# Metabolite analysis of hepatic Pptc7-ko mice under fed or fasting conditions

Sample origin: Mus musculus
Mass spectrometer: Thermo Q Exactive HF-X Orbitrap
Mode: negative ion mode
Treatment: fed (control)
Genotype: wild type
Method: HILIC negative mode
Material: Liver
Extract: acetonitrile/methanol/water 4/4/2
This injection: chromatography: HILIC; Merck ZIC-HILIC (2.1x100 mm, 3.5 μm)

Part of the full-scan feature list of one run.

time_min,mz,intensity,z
11.03,116.9275,5.4e6,-
11.03,370.8683,5.3e6,1
11.03,174.0512,4.1e6,1
11.03,124.0063,3.3e6,-
11.03,134.8936,2.5e6,-
11.03,297.0646,1.7e6,-
11.03,314.9650,1.6e6,-
11.03,365.0509,1.5e6,-
11.03,343.0906,1.4e6,-
11.03,335.9018,1.1e6,-
11.03,273.8827,1.1e6,-
11.03,322.0597,1.1e6,-
11.03,264.1087,9.6e5,-
11.03,396.8648,9.5e5,1
11.03,274.8800,8.4e5,-
11.03,114.9352,8.0e5,-
11.03,445.9808,7.7e5,-
11.03,68.0131,7.3e5,-
11.03,351.0565,7.1e5,-
11.03,136.8906,7.1e5,-
11.03,367.0461,6.6e5,-
11.03,365.1200,6.0e5,-
11.03,328.0580,5.8e5,-
11.04,236.9874,5.1e6,-
11.04,336.8982,4.7e6,1
11.04,423.0648,3.2e6,2
11.04,311.9013,2.7e6,-
11.04,293.8907,2.1e6,-
11.04,192.9107,1.9e6,-
11.04,312.8984,1.8e6,1
11.04,135.0288,1.8e6,-
11.04,196.9027,1.8e6,-
11.04,235.9911,1.4e6,-
11.04,294.8877,1.4e6,-
11.04,406.0013,1.0e6,-
11.04,158.9381,9.2e5,-
11.04,402.0821,7.9e5,-
11.04,234.9285,6.7e5,-
11.04,260.0886,6.1e5,-
11.05,295.0490,7.2e5,-
11.05,322.0441,1.8e6,-
11.06,254.9109,5.2e6,-
11.06,234.9211,4.8e6,-
11.06,253.9139,4.7e6,1
11.06,330.8918,3.9e6,1
11.06,97.9583,3.8e6,-
11.06,79.9563,3.1e6,-
11.06,178.9623,2.9e6,-
11.06,430.0768,1.9e6,-
11.06,156.9259,1.8e6,-
11.06,272.9214,1.5e6,-
11.06,280.0116,1.5e6,-
11.06,166.0171,1.2e6,-
11.06,152.0014,1.1e6,-
11.06,276.9310,9.4e5,-
11.06,408.8688,9.2e5,-
11.06,444.0224,8.6e5,-
11.06,651.1171,7.6e5,-
11.06,218.9438,7.4e5,-
11.06,310.9560,7.4e5,-
11.06,294.9419,6.4e5,-
11.06,258.9211,6.0e5,-
11.07,348.9022,4.3e6,1
11.07,85.0284,2.9e6,-
11.07,332.1096,2.4e6,-
11.07,216.9088,2.1e6,-
11.07,601.1288,1.6e6,1
11.07,271.9244,1.4e6,1
11.07,536.0687,1.3e6,1
11.07,415.0661,1.3e6,-
11.07,293.9448,1.3e6,-
11.07,334.8630,9.0e5,-
11.08,173.0082,4.2e6,1
11.08,317.0987,3.1e6,-
11.08,303.0831,3.1e6,-
11.08,351.1044,2.4e6,-
11.08,214.0480,2.1e6,-
11.08,88.9869,2.0e6,-
11.08,283.0489,1.4e6,-
11.08,610.1658,1.3e6,-
11.08,298.0694,1.2e6,-
11.08,339.0753,1.2e6,-
11.08,426.8796,1.0e6,1
11.08,358.0363,7.8e5,-
11.08,378.0973,6.3e5,-
11.09,174.0876,5.1e6,1
11.09,131.0816,4.5e6,1
11.09,114.9352,7.8e5,-
11.10,116.0706,4.1e6,1
11.10,142.0499,4.0e6,1
11.10,157.0133,4.0e6,1
11.10,313.9307,3.8e6,-
11.10,182.0426,2.4e6,-
11.10,210.9309,1.9e6,-
11.10,334.0264,1.7e6,-
11.10,412.0036,1.1e6,-
11.10,236.9528,1.1e6,-
11.10,286.9116,7.8e5,-
11.10,237.9498,7.1e5,-
11.10,314.9290,7.1e5,-
11.10,363.0977,6.5e5,-
11.10,171.0403,6.4e5,-
11.10,256.9189,6.2e5,-
11.11,274.1043,6.5e5,-
11.12,271.0569,5.1e6,-
11.12,130.9563,8.1e5,-
11.12,96.0081,6.6e5,-
11.12,323.3991,5.9e5,-
11.13,124.0063,2.7e6,-
11.13,185.0560,2.5e6,-
11.13,280.0225,1.3e6,-
11.13,159.0653,1.1e6,-
11.13,302.1607,9.8e5,-
11.13,275.0231,8.7e5,-
11.13,613.1025,7.4e5,-
11.14,588.0747,4.6e6,1
11.14,707.0313,3.2e6,-
11.14,345.0099,3.0e6,1
11.14,574.9707,2.8e6,1
11.14,556.9601,2.6e6,1
11.14,500.9310,2.1e6,-
11.14,243.0270,1.9e6,-
11.14,504.9793,1.5e6,-
11.14,405.0311,1.4e6,-
11.14,652.9484,1.3e6,1
11.14,420.9951,1.2e6,-
11.14,269.0333,1.2e6,-
11.14,113.9356,1.0e6,-
11.14,322.6522,1.0e6,-
11.14,630.1122,9.5e5,-
11.14,669.0462,9.5e5,-
11.14,427.0005,9.0e5,-
11.14,457.0504,9.0e5,-
11.14,211.0006,7.9e5,-
11.14,557.0801,7.5e5,-
11.14,582.9559,7.4e5,-
11.14,321.0048,7.4e5,-
11.14,323.4109,7.1e5,-
11.14,259.0222,7.0e5,-
11.14,233.0773,6.6e5,-
11.14,322.7244,5.9e5,-
11.16,239.0227,2.8e6,-
11.16,457.0026,8.1e5,-
11.16,142.9977,8.0e5,-
11.17,440.9048,2.4e6,1
11.17,554.9541,2.0e6,1
11.18,268.9364,5.2e6,-
11.18,376.9263,4.8e6,-
11.18,196.8942,3.2e6,-
11.18,170.9512,3.1e6,-
11.18,190.9512,3.0e6,-
11.18,283.9433,3.0e6,-
11.18,156.9355,2.8e6,-
11.18,135.0288,2.4e6,-
11.18,113.0233,2.3e6,-
11.18,248.9289,2.2e6,-
11.18,370.9130,1.7e6,1
11.18,211.9098,1.6e6,1
11.18,192.9875,1.6e6,-
11.18,436.8927,1.4e6,-
11.18,404.8837,1.4e6,-
11.18,378.9326,1.3e6,-
11.18,615.1539,1.3e6,-
11.18,242.9363,1.2e6,-
11.18,244.9594,1.1e6,-
11.18,402.8777,1.1e6,-
11.18,292.9361,1.0e6,-
11.18,346.9132,1.0e6,-
11.18,286.9628,9.7e5,-
11.18,208.9154,8.6e5,-
11.18,80.9622,8.4e5,-
11.18,173.9801,7.6e5,-
11.18,503.1617,7.6e5,-
11.18,178.8835,7.1e5,-
11.18,279.5662,6.5e5,-
11.18,206.9725,6.4e5,-
11.18,233.0300,6.1e5,-
11.18,213.0164,6.0e5,-
11.18,232.9690,6.0e5,-
11.19,360.9217,3.8e6,1
11.19,300.9547,2.7e6,-
11.19,284.9410,2.1e6,-
11.19,140.9602,2.0e6,-
11.19,289.8875,1.7e6,-
11.19,366.8648,1.0e6,1
11.19,330.9698,8.1e5,-
11.19,307.9878,8.1e5,-
11.19,480.8548,7.7e5,-
11.19,268.9522,6.7e5,-
11.20,313.0596,1.7e6,-
11.20,188.0557,1.0e6,-
11.21,601.0088,5.4e6,1
11.21,174.9366,4.9e6,-
11.21,657.0045,3.3e6,-
11.21,116.0706,2.9e6,-
11.21,300.5022,2.3e6,2
11.21,541.0939,2.2e6,2
11.21,340.9963,1.1e6,-
11.21,85.0284,9.2e5,-
11.21,492.0662,9.1e5,-
11.21,99.0077,8.6e5,-
11.21,200.9933,7.7e5,-
11.21,379.9852,6.9e5,-
11.21,622.9909,6.4e5,-
11.22,101.0233,4.1e6,-
11.22,560.1401,3.0e6,1
11.22,386.0332,2.8e6,-
11.22,290.0880,2.8e6,-
11.22,581.9763,2.5e6,1
11.22,135.0289,2.3e6,-
11.22,386.9832,2.3e6,2
11.22,209.0297,2.2e6,-
11.22,485.9885,1.7e6,-
11.22,312.8988,1.5e6,-
11.22,252.9145,1.4e6,-
11.22,355.0879,9.8e5,-
11.22,310.8545,8.4e5,-
11.22,228.0508,8.3e5,-
11.22,274.8803,6.7e5,-
11.22,227.0322,6.5e5,-
11.22,306.8565,6.3e5,-
11.23,448.0038,4.1e6,1
11.23,236.9874,3.7e6,-
11.23,370.8682,3.0e6,1
11.23,165.0396,2.9e6,-
11.23,246.0615,2.9e6,-
11.23,311.9014,2.0e6,-
11.23,241.0019,1.6e6,-
11.23,225.0162,1.0e6,-
11.23,235.0456,9.0e5,-
11.23,312.8555,8.4e5,-
11.23,76.9689,8.0e5,-
11.23,273.8828,7.9e5,-
11.23,290.0991,6.9e5,-
11.23,302.9939,6.1e5,-
11.23,187.1080,2.0e6,-
11.23,217.0711,1.1e6,-
11.23,235.9911,9.3e5,-
11.23,210.9310,7.9e5,-
11.23,117.9276,6.8e5,-
11.23,203.0554,6.1e5,-
11.24,205.0347,2.2e6,-
11.24,502.9941,1.7e6,-
11.24,132.9139,1.5e6,-
11.24,133.1113,1.1e6,-
11.24,154.8758,9.6e5,-
11.24,219.0505,8.0e5,-
11.24,249.2347,6.3e5,-
11.24,137.9856,6.3e5,-
11.25,146.0813,3.2e6,-
11.25,170.8607,2.8e6,-
11.25,407.0059,2.7e6,1
11.25,325.5191,2.1e6,2
11.25,171.1533,1.3e6,-
11.25,282.9986,1.3e6,-
11.25,248.7287,1.1e6,-
11.25,369.0215,1.1e6,-
11.25,135.9699,9.0e5,-
11.25,236.0231,6.9e5,-
11.25,508.1444,5.8e5,-
11.26,519.0530,3.5e6,1
11.26,324.9548,7.9e5,-
11.26,446.9648,5.9e5,-
11.27,88.0393,5.4e6,-
11.27,332.1115,1.8e6,-
11.27,234.0015,6.9e5,-
11.27,620.9767,6.7e5,-
11.27,542.9988,5.9e5,-
11.28,253.0091,4.6e6,-
11.28,462.9534,3.3e6,1
11.28,480.9637,2.8e6,1
11.28,152.9949,2.7e6,-
11.28,538.9792,2.4e6,-
11.28,290.9396,2.4e6,-
11.28,271.9312,2.3e6,1
11.28,305.0276,2.2e6,-
11.28,420.9970,2.2e6,-
11.28,261.0013,1.9e6,-
11.28,504.9097,1.6e6,1
11.28,268.9736,1.5e6,-
11.28,166.0170,1.4e6,-
11.28,522.9199,1.4e6,-
11.28,408.9214,1.3e6,-
11.28,152.0014,1.3e6,-
11.28,486.8990,9.9e5,-
11.28,171.5546,8.9e5,-
11.28,363.0330,8.8e5,-
11.28,515.0332,8.7e5,-
11.28,504.1252,7.5e5,-
11.28,356.0984,6.2e5,-
11.28,442.9790,5.9e5,-
11.29,250.9875,4.2e6,-
11.29,365.0015,3.8e6,-
11.29,213.9608,2.8e6,-
11.29,540.9308,2.3e6,-
11.29,334.9465,2.1e6,-
11.29,274.9800,1.6e6,-
11.29,250.9724,1.5e6,-
11.29,91.0291,1.3e6,-
11.29,170.4589,9.7e5,-
11.29,308.9498,9.2e5,-
11.29,495.0416,8.4e5,-
11.29,400.9709,7.2e5,-
11.29,351.0056,6.5e5,-
11.30,430.9343,9.8e5,-
11.30,478.0899,9.1e5,-
11.30,460.9921,9.0e5,-
11.30,341.0039,8.9e5,1
11.30,352.9572,7.7e5,-
11.31,190.0350,5.2e6,-
11.31,327.9602,4.8e6,-
11.31,328.9563,2.7e6,-
11.31,168.9899,2.6e6,-
11.31,500.9261,2.6e6,1
11.31,378.0260,2.3e6,-
11.31,386.9275,1.9e6,1
11.31,410.0076,1.8e6,-
11.31,401.0249,1.6e6,-
11.31,610.1129,1.4e6,1
11.31,174.9461,1.3e6,-
11.31,294.9932,1.2e6,-
11.31,744.0836,1.1e6,-
11.31,382.5292,9.6e5,-
11.31,482.9154,9.6e5,-
11.31,410.5266,8.4e5,-
11.31,372.9704,8.3e5,-
11.31,412.9236,8.3e5,-
11.31,272.0888,7.8e5,-
11.31,354.0433,6.1e5,-
11.32,406.0015,5.0e6,-
11.32,111.0077,4.2e6,1
11.32,246.9677,2.0e6,-
11.32,102.0550,1.8e6,-
11.32,408.0440,7.7e5,-
11.32,464.0975,7.3e5,-
11.32,409.1095,5.9e5,-
11.33,270.9678,3.5e6,-
11.33,384.9663,3.1e6,1
11.33,213.8447,1.6e6,-
11.33,273.0378,1.6e6,-
11.33,211.0007,1.5e6,-
11.33,132.9137,1.4e6,-
11.33,444.0673,1.4e6,-
11.33,133.1114,9.9e5,-
11.33,324.9450,9.9e5,-
11.33,462.9442,9.5e5,-
11.33,480.9720,8.9e5,-
11.33,155.1243,7.6e5,-
11.33,480.9534,6.1e5,-
11.34,388.0136,5.4e6,1
11.34,402.9945,4.4e6,1
11.34,140.0108,1.9e6,-
11.34,429.1041,1.5e6,-
11.34,395.9992,1.2e6,-
11.34,214.2485,1.1e6,-
11.35,465.9907,5.2e6,1
11.35,296.0514,1.8e6,-
11.35,134.8936,1.5e6,-
11.35,130.9563,9.8e5,-
11.35,451.0863,8.5e5,-
11.35,215.0452,7.9e5,-
11.37,236.9527,2.3e6,-
11.37,237.9500,1.6e6,-
11.37,543.9684,1.4e6,-
11.38,304.0606,2.8e6,1
11.38,114.9352,9.1e5,-
11.38,95.9791,8.2e5,-
11.38,140.9852,8.2e5,-
11.40,653.1549,8.2e5,1
11.41,91.0291,1.2e6,-
11.41,550.7688,1.2e6,-
11.41,209.9336,1.1e6,1
11.41,326.0737,1.1e6,2
11.41,234.9754,9.0e5,-
11.41,295.9200,8.5e5,-
11.41,448.8457,8.4e5,1
11.41,373.8971,8.4e5,-
11.41,174.9537,5.3e6,-
11.41,210.9310,4.3e6,-
11.41,286.9117,4.3e6,-
11.41,234.9211,3.8e6,-
11.41,101.0234,3.6e6,-
11.41,430.8351,3.5e6,-
11.41,336.8983,3.1e6,-
11.41,314.9299,3.1e6,-
11.41,311.9013,2.9e6,-
11.41,293.8908,2.7e6,-
11.41,315.9268,2.1e6,-
11.41,508.8124,2.0e6,1
11.41,294.8878,1.8e6,-
11.41,288.9087,1.8e6,-
11.41,155.9460,1.3e6,-
11.41,392.9073,1.3e6,-
11.41,338.0663,8.6e5,-
11.41,474.8420,8.6e5,1
11.41,76.9689,8.1e5,-
11.41,393.9037,8.0e5,-
11.41,352.8573,7.5e5,-
11.41,274.8800,6.9e5,-
11.41,287.9113,6.5e5,-
